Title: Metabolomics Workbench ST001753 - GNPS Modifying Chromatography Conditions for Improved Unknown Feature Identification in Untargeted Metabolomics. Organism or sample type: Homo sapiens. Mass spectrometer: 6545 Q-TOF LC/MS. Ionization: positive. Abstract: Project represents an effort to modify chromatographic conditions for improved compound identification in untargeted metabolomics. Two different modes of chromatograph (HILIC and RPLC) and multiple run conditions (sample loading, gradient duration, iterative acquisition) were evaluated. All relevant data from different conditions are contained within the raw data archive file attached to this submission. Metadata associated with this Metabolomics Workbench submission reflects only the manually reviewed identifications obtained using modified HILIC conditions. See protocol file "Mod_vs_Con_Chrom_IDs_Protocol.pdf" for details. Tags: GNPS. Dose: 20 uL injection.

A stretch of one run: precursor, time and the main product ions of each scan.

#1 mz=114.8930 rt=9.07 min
40.9612 100
69.0338 84
89.0381 96

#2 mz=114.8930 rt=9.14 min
40.9615 100
44.0499 11
55.0545 19
89.0364 5
114.8923 9

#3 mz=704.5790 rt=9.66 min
184.0724 100
185.0759 21
704.5771 19

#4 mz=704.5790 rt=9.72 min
184.0728 100
185.0786 13
704.5790 23

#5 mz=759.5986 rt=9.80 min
184.0727 100
185.0784 6

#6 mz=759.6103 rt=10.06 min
86.0959 4
184.0728 100
185.0745 5

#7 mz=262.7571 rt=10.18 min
40.9617 21
83.0520 10
112.8957 100
114.8936 81

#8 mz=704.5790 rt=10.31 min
184.0728 100
185.0766 12
704.5763 19

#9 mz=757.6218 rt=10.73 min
184.0729 100
757.6219 26

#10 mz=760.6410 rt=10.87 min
184.0730 100
185.0763 13
760.6373 26

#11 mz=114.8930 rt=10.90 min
40.9626 100
114.8926 71

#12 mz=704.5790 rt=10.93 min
184.0731 100
185.0765 14
704.5774 21
